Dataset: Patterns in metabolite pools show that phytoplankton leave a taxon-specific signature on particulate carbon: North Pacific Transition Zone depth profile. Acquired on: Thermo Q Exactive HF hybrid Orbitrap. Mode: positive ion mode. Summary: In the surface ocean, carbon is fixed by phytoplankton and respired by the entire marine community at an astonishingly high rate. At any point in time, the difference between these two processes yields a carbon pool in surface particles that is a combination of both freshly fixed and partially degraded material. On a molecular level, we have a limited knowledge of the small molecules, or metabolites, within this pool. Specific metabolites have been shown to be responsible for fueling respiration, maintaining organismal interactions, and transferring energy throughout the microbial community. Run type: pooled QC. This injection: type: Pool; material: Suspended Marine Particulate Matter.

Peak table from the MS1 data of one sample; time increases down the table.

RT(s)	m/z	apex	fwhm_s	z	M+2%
6	127.076	1.5e5	4	-	-
6	210.058	1.5e5	5	-	-
6	228.069	1.1e5	7	-	-
6	109.065	6.2e4	6	-	-
6	93.022	5.6e4	6	-	-
6	103.051	5.2e4	10	-	-
7	219.047	2.8e5	3	-	-
7	115.050	2.5e5	4	-	-
7	100.040	2.4e5	4	-	-
7	95.086	2.4e5	5	-	-
7	109.101	2.1e5	5	-	-
7	102.055	1.1e5	4	-	-
7	108.045	1.0e5	4	-	-
7	119.086	7.9e4	6	-	-
7	155.093	6.0e4	10	-	-
7	153.091	5.3e4	8	-	-
7	177.055	4.1e4	33	-	-
8	96.081	2.2e5	5	-	-
8	259.148	1.8e5	7	1	-
8	89.035	9.6e4	7	-	-
8	155.118	6.8e4	7	-	-
8	100.051	6.3e4	21	-	-
8	166.046	5.2e4	19	-	-
8	227.532	3.7e4	11	-	-
9	213.094	1.5e5	9	-	-
9	132.138	7.5e4	7	-	-
9	334.002	6.9e4	4	-	-
9	183.113	3.8e4	25	-	-
10	89.108	1.1e5	16	-	-
10	280.263	9.3e4	142	-	-
10	122.060	8.0e4	41	-	-
10	336.326	5.1e4	76	-	-
10	357.967	4.6e4	20	-	-
10	313.143	4.6e4	19	-	-
10	204.124	4.5e4	68	-	-
10	113.084	3.8e4	22	-	-
10	216.124	3.8e4	4	-	-
10	174.103	3.7e4	83	-	-
10	362.067	3.5e4	16	-	-
10	234.134	3.2e4	16	-	-
11	144.077	4.5e4	31	-	-
11	284.295	4.0e4	9	-	-
11	259.255	3.6e4	63	-	-
11	399.394	3.3e4	22	-	-
11	214.127	3.3e4	14	-	-
11	218.129	3.2e4	18	-	-
11	210.124	3.1e4	21	-	-
12	195.123	5.0e4	5	-	-
12	400.992	4.4e4	28	-	-
14	106.065	6.8e4	30	-	-
14	240.171	3.7e4	34	-	-
14	112.062	3.6e4	8	-	-
15	154.086	3.4e4	84	-	-
16	226.107	3.7e4	10	-	-
16	187.097	3.3e4	17	-	-
16	215.129	3.1e4	9	-	-
17	87.056	9.8e4	324	-	-
17	124.042	7.4e4	24	-	-
18	398.994	1.0e5	30	-	-
18	492.324	3.2e4	23	-	-
18	233.140	3.2e4	9	-	-
18	218.103	3.0e4	12	-	-
19	227.212	3.2e4	18	-	-
19	108.081	1.4e5	45	-	-
19	120.081	3.6e4	33	-	-
19	147.092	3.3e4	15	-	-
20	130.065	7.7e4	33	-	-
20	60.082	7.0e4	54	-	-
20	150.091	4.0e4	88	-	-
21	116.107	2.0e5	88	-	-
21	213.094	1.2e5	9	-	-
22	115.095	3.5e4	77	-	-
23	277.199	4.7e4	125	-	-
23	117.102	3.9e4	87	-	-
23	165.071	3.8e4	20	-	-
23	331.202	3.3e4	32	-	-
24	356.279	8.0e4	173	-	-
24	136.076	7.5e4	46	-	-
24	122.097	6.9e4	142	-	-
24	135.092	3.1e4	24	-	-
27	203.129	3.3e4	27	-	-
28	60.056	3.4e4	27	-	-
29	147.055	3.3e4	29	-	-
32	195.124	5.4e4	40	-	-
32	193.144	4.1e4	83	-	-
32	176.093	3.6e4	40	-	-
32	63.058	3.5e4	18	-	-
33	172.181	1.1e5	102	-	-
33	106.053	3.7e4	18	-	-
33	179.064	3.2e4	29	-	-
34	105.043	5.8e4	124	-	-
36	272.970	8.6e4	95	-	-
36	399.911	6.4e4	74	-	-
36	536.165	5.1e4	79	-	-
36	199.181	4.7e4	122	-	-
36	370.186	3.2e4	15	-	-
37	196.144	3.7e4	87	-	-
38	95.024	2.0e5	645	-	-
38	330.264	3.3e4	45	-	-
39	176.118	3.7e4	82	-	-
39	90.055	3.5e4	60	-	-
39	220.133	3.5e4	22	-	-
40	93.045	3.2e4	58	-	-
41	382.200	4.1e4	83	-	-
41	165.077	3.8e4	93	-	-
41	283.165	3.2e4	28	-	-
41	414.260	3.1e4	20	-	-
42	213.094	1.3e5	26	-	-
42	274.057	3.8e4	62	-	-
42	168.088	3.4e4	40	-	-
42	242.284	3.2e4	6	-	-
43	332.186	4.7e4	84	-	-
43	163.087	4.5e4	85	-	-
43	94.547	3.7e4	43	-	-
44	434.669	3.9e4	12	-	-
45	132.077	3.1e4	8	-	-
46	251.985	4.3e4	92	-	-
46	323.175	3.4e4	49	-	-
47	288.144	3.8e4	85	-	-
47	167.101	3.5e4	51	-	-
48	313.044	7.0e4	74	-	-
48	155.118	4.0e4	56	-	-
48	301.176	4.0e4	85	-	-
48	184.108	3.4e4	32	-	-
48	336.148	3.3e4	15	-	-
49	297.160	5.3e4	130	-	-
49	316.285	4.2e4	78	-	-
49	240.171	3.5e4	43	-	-
49	203.129	3.3e4	33	-	-
49	366.210	3.3e4	21	-	-
50	243.149	7.4e4	43	-	-
50	339.622	6.2e4	50	-	-
50	356.938	4.9e4	69	-	-
50	149.117	3.9e4	77	-	-
50	299.161	3.7e4	20	-	-
50	214.127	3.6e4	24	-	-
50	112.062	3.3e4	30	-	-
50	187.097	3.3e4	30	-	-
50	209.129	3.1e4	68	-	-
50	133.076	3.1e4	42	-	-
51	96.058	5.0e4	127	-	-
51	244.133	4.6e4	38	-	-
51	447.160	3.4e4	10	-	-
51	415.211	3.1e4	20	-	-
52	158.096	3.6e4	78	-	-
52	161.082	3.3e4	37	-	-
53	186.222	3.1e4	53	-	-
53	60.056	3.6e4	18	-	-
53	124.044	3.0e4	23	-	-
56	241.004	3.4e4	72	-	-
57	111.075	3.4e4	32	-	-
58	279.019	4.1e4	62	-	-
58	244.191	3.3e4	6	-	-
60	238.915	3.7e4	93	-	-
60	126.055	3.2e4	64	-	-
61	133.105	4.3e4	100	-	-
62	89.035	4.1e4	14	-	-
64	124.041	7.2e4	43	-	-
64	657.255	5.2e4	72	-	-
64	221.129	4.0e4	87	-	-
64	220.133	3.7e4	7	-	-
64	261.160	3.7e4	88	-	-
65	550.709	7.4e4	37	-	-
65	170.092	5.2e4	121	-	-
65	121.072	4.9e4	65	-	-
65	140.118	4.4e4	106	-	-
65	218.103	3.6e4	13	-	-
65	284.295	3.3e4	70	-	-
65	201.113	3.0e4	16	-	-
65	166.046	3.0e4	35	-	-
66	105.045	4.3e4	124	-	-
66	326.925	3.5e4	66	-	-
66	110.080	3.1e4	50	-	-
67	656.253	1.7e5	107	-	-
67	73.077	1.2e5	5	-	-
67	262.144	3.1e4	5	-	-
69	94.547	4.7e4	27	-	-
69	196.108	4.5e4	105	-	-
69	244.119	3.7e4	86	-	-
69	212.896	3.3e4	18	-	-
70	278.248	3.0e4	19	-	-
71	313.996	5.7e4	128	-	-
71	166.117	3.3e4	83	-	-
72	152.118	3.5e4	90	-	-
73	124.041	7.1e4	22	-	-
73	204.113	4.1e4	76	-	-
73	366.210	3.1e4	11	-	-
74	213.094	1.4e5	31	-	-
74	164.093	3.8e4	86	-	-
74	189.002	3.5e4	13	-	-
74	211.299	3.4e4	34	-	-
75	179.118	4.4e4	87	-	-
75	256.263	3.7e4	87	-	-
75	71.061	3.2e4	37	-	-
75	311.020	5.9e4	78	-	-
75	249.124	3.4e4	8	-	-
75	209.103	3.0e4	23	-	-
76	539.712	4.5e4	59	-	-
76	353.353	3.6e4	80	-	-
76	234.912	3.4e4	46	-	-
76	445.666	3.4e4	12	-	-
76	234.135	3.2e4	7	-	-
77	157.170	4.9e4	128	-	-
77	399.394	3.4e4	51	-	-
78	244.133	3.4e4	17	-	-
78	180.044	3.3e4	79	-	-
78	226.108	3.3e4	64	-	-
78	149.107	3.1e4	34	-	-
79	315.043	4.8e4	127	-	-
79	446.865	4.2e4	71	-	-
79	194.093	3.3e4	97	-	-
79	177.055	3.2e4	19	-	-
79	318.170	3.1e4	6	-	-
80	434.168	7.4e4	66	-	-
80	295.117	3.6e4	73	-	-
81	400.973	3.9e4	72	-	-
81	108.056	3.7e4	96	-	-
81	245.150	3.2e4	21	-	-
82	186.222	3.9e4	27	-	-
82	314.908	3.1e4	38	-	-
83	187.098	3.0e4	9	-	-
85	110.080	3.2e4	11	-	-
85	178.986	3.0e4	23	-	-
85	326.844	1.4e5	113	-	-
85	456.885	7.4e4	31	-	-
85	458.883	7.1e4	67	-	-
85	229.118	4.2e4	79	-	-
85	208.108	3.9e4	45	-	-
85	71.061	3.5e4	7	-	-
85	435.167	3.5e4	17	-	-
86	551.210	3.8e4	52	-	-
86	266.007	3.3e4	11	-	-
86	133.076	3.1e4	9	-	-
88	256.300	4.6e4	84	-	-
88	218.129	3.7e4	64	-	-
88	106.053	3.6e4	59	-	-
88	396.168	3.2e4	6	-	-
89	373.093	2.0e5	88	-	-
89	328.624	7.8e4	60	-	-
90	176.093	3.0e4	7	-	-
91	306.247	4.6e4	5	-	-
91	113.084	3.8e4	16	-	-
92	277.180	1.1e5	10	-	-
92	628.195	7.4e4	4	1	-
92	480.157	6.9e4	4	-	-
92	355.263	4.7e4	7	-	-
92	327.217	4.6e4	5	-	-
92	169.086	4.5e4	8	-	-
92	299.161	3.4e4	12	-	-
93	554.176	9.2e4	5	-	-
93	295.190	7.2e4	11	-	-
93	388.269	5.6e4	5	-	-
93	289.180	5.2e4	8	-	-
93	435.410	5.1e4	4	-	-
93	383.295	3.9e4	5	-	-
94	357.280	2.0e5	6	1	-
94	415.285	1.4e5	6	-	-
94	394.259	1.2e5	7	1	-
94	352.248	1.1e5	7	-	-
94	354.232	7.5e4	5	-	-
94	269.211	7.3e4	6	-	-
94	124.041	6.4e4	10	-	-
94	223.064	5.9e4	5	-	-
94	330.264	5.5e4	6	-	-
94	251.201	5.4e4	5	-	-
94	297.206	5.4e4	4	-	-
94	291.195	4.6e4	9	-	-
94	413.271	3.2e4	9	-	-
94	346.242	3.2e4	4	-	-
94	297.082	3.1e4	6	-	-
95	315.195	2.7e5	7	1	-
95	331.190	2.3e5	6	-	-
95	273.185	1.4e5	6	-	-
95	373.275	1.3e5	13	-	-
95	304.232	1.2e5	11	-	-
95	320.227	1.2e5	7	-	-
95	117.070	7.0e4	14	-	-
95	263.164	6.8e4	5	-	-
95	336.222	6.7e4	7	-	-
95	303.232	5.9e4	5	-	-
95	392.243	5.9e4	5	-	-
95	410.254	5.7e4	10	-	-
95	324.217	4.9e4	5	-	-
95	443.317	4.8e4	4	-	-
95	267.159	4.5e4	4	-	-
95	431.280	4.1e4	10	-	-
95	143.086	3.8e4	5	-	-
95	378.264	3.7e4	6	-	-
96	396.274	1.8e5	7	1	-
96	417.301	1.4e5	10	1	-
96	384.238	9.3e4	11	-	-
96	205.122	9.2e4	11	-	-
96	399.290	8.2e4	7	-	-
96	249.149	7.3e4	7	-	-
96	275.200	4.7e4	10	-	-
96	147.080	4.0e4	15	-	-
96	366.227	3.8e4	8	-	-
96	297.185	3.8e4	6	-	-
96	357.204	3.7e4	5	-	-
96	393.286	1.6e5	7	-	-
96	389.269	1.0e5	10	-	-
96	219.138	8.7e4	7	-	-
96	376.259	7.6e4	5	-	-
96	249.185	6.9e4	48	-	-
96	304.176	6.8e4	8	-	-
96	433.296	6.2e4	10	-	-
96	161.096	5.8e4	37	-	-
96	131.086	5.2e4	18	-	-
96	129.070	4.9e4	8	-	-
96	145.101	4.0e4	10	-	-
96	203.129	3.7e4	23	-	-
96	93.045	3.6e4	31	-	-
96	114.055	3.4e4	37	-	-
96	329.174	3.1e4	7	-	-
97	432.238	7.0e4	9	-	-
97	415.211	6.6e4	11	-	-
97	217.122	5.2e4	6	-	-
97	347.185	4.8e4	9	-	-
97	253.180	4.7e4	5	-	-
97	133.101	3.3e4	16	-	-
98	387.180	5.1e4	6	-	-
98	382.222	3.7e4	7	-	-
98	164.093	3.3e4	16	-	-
99	338.237	1.2e5	11	-	-
99	368.243	1.1e5	9	-	-
99	265.104	7.7e4	5	-	-
99	412.269	7.5e4	11	-	-
99	98.985	6.3e4	5	-	-
99	272.186	6.1e4	4	-	-
99	316.212	6.0e4	7	-	-
99	255.159	5.8e4	5	-	-
99	277.143	4.5e4	5	-	-
99	295.154	3.8e4	4	-	-
99	177.055	3.3e4	8	-	-
99	193.002	3.1e4	9	-	-
100	401.306	2.1e5	11	1	-
100	288.290	1.5e5	14	1	-
100	435.312	1.3e5	6	-	-
100	293.211	1.1e5	8	-	-
100	325.237	7.2e4	8	-	-
100	404.207	6.3e4	6	-	-
100	373.962	6.3e4	103	-	-
100	445.332	5.5e4	5	-	-
100	275.143	5.1e4	55	-	-
100	222.149	4.4e4	118	-	-
100	396.240	4.1e4	4	-	-
100	426.248	3.6e4	10	-	-
100	449.291	3.4e4	5	-	-
100	316.321	3.3e4	8	-	-
100	151.112	3.3e4	16	-	-
100	177.077	3.0e4	16	-	-
101	228.196	1.2e5	29	-	-
101	398.217	3.6e4	7	-	-
102	149.023	1.8e5	243	-	-
102	163.075	1.3e5	7	-	-
102	239.128	1.2e5	6	-	-
102	158.154	6.1e4	28	-	-
102	268.154	5.5e4	10	-	-
102	73.077	5.4e4	26	-	-
102	223.096	5.1e4	10	-	-
102	95.050	4.2e4	16	-	-
102	212.896	3.5e4	6	-	-
102	211.299	3.4e4	6	-	-
102	236.910	3.3e4	30	-	-
103	297.181	9.7e4	7	-	-
103	349.201	5.9e4	16	-	-
103	192.138	5.4e4	27	-	-
103	223.133	4.4e4	16	-	-
103	163.112	3.7e4	5	-	-
103	295.117	3.2e4	26	-	-
104	256.175	1.9e5	6	-	-
104	234.134	1.5e5	6	-	-
104	173.081	9.3e4	6	-	-
104	113.060	9.0e4	8	-	-
104	207.159	5.5e4	5	-	-
104	219.124	5.1e4	124	-	-
104	190.050	4.4e4	109	-	-
104	331.165	4.4e4	6	-	-
104	312.181	3.6e4	8	-	-
104	121.101	3.4e4	15	-	-
104	106.053	3.4e4	10	-	-
104	242.284	3.4e4	13	-	-
104	115.076	3.0e4	6	-	-
105	356.227	9.1e4	8	-	-
105	279.159	5.9e4	35	-	-
105	191.107	5.0e4	6	-	-
105	145.097	3.5e4	11	-	-
105	111.044	3.1e4	4	-	-
105	246.170	3.1e4	6	-	-
106	272.169	1.5e5	7	-	-
106	419.316	1.1e5	7	-	-
106	180.159	9.7e4	5	-	-
106	211.097	7.9e4	6	-	-
106	105.034	5.3e4	10	-	-
106	229.144	4.8e4	8	-	-
106	200.165	4.1e4	6	-	-
106	169.086	3.2e4	15	-	-
106	110.080	3.2e4	7	-	-
106	165.071	3.2e4	9	-	-
107	149.060	1.7e5	6	-	-
